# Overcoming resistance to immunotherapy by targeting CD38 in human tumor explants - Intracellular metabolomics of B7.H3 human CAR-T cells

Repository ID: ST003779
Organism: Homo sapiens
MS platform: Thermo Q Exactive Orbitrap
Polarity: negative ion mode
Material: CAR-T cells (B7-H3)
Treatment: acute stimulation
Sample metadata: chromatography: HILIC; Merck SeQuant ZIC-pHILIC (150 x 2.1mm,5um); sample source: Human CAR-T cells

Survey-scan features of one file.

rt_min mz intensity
3.38 180.030 1.9e5
3.40 170.009 1.9e5
3.40 203.067 1.6e5
3.42 135.030 1.0e6
3.42 89.024 6.7e5
3.42 217.028 4.7e5
3.42 217.035 3.7e5
3.42 207.041 3.3e5
3.42 71.014 2.4e5
3.42 260.041 2.2e5
3.44 117.019 6.4e5
3.44 161.009 3.9e5
3.44 168.030 3.6e5
3.44 270.073 2.9e5
3.44 168.999 2.7e5
3.46 232.924 5.2e5
3.50 124.991 9.4e5
3.50 336.898 2.0e5
3.52 139.076 4.0e5
3.52 355.067 1.8e5
3.54 87.045 9.3e5
3.54 254.078 3.9e5
3.58 145.052 1.4e6
3.58 171.067 1.1e6
3.58 121.052 1.0e6
3.58 163.062 1.0e6
3.58 148.051 1.0e6
3.58 122.036 8.7e5
3.58 157.052 8.4e5
3.58 133.052 8.1e5
3.58 136.051 7.0e5
3.58 232.924 6.9e5
3.58 159.067 6.8e5
3.58 118.041 6.8e5
3.58 130.041 6.5e5
3.58 175.062 6.3e5
3.58 200.056 5.2e5
3.58 147.067 5.0e5
3.58 283.057 5.0e5
3.58 189.078 4.9e5
3.58 150.067 4.4e5
3.58 186.078 4.3e5
3.58 198.078 4.2e5
3.58 177.078 4.0e5
3.58 187.062 4.0e5
3.58 216.089 3.6e5
3.58 214.073 3.3e5
3.58 172.062 3.2e5
3.58 108.020 3.2e5
3.58 144.056 3.2e5
3.58 200.094 3.2e5
3.58 202.073 3.1e5
3.58 173.083 3.0e5
3.58 210.078 2.9e5
3.58 201.078 2.8e5
3.58 164.046 2.6e5
3.58 228.089 2.6e5
3.58 146.072 2.6e5
3.58 185.083 2.4e5
3.58 212.094 2.3e5
3.58 191.093 2.2e5
3.58 179.057 2.2e5
3.58 108.056 2.2e5
3.58 203.093 2.1e5
3.58 213.089 1.8e5
3.58 270.061 1.8e5
3.58 242.104 1.6e5
3.58 335.099 1.5e5
3.60 284.041 5.9e5
3.60 325.020 2.5e5
3.60 94.983 1.6e5
3.62 189.040 1.7e5
3.63 203.019 4.4e5
3.63 299.040 2.8e5
3.63 305.044 1.6e5
3.65 137.035 1.1e6
3.65 243.050 9.0e5
3.65 111.056 5.8e5
3.65 126.019 4.5e5
3.67 124.004 2.1e5
3.69 225.051 6.4e5
3.69 221.030 4.1e5
3.69 350.051 3.4e5
3.69 420.991 2.3e5
3.69 183.041 2.0e5
3.71 125.072 3.5e5
3.71 315.046 3.0e5
3.71 339.083 1.7e5
3.73 313.056 2.3e5
3.75 168.066 5.5e5
3.75 124.004 3.1e5
3.75 251.912 2.2e5
3.77 154.014 1.2e6
3.77 359.044 2.8e5
3.77 157.014 1.6e5
3.79 73.029 9.0e5
3.79 115.003 6.8e5
3.79 87.009 4.5e5
3.79 83.014 2.6e5
3.79 203.002 1.7e5
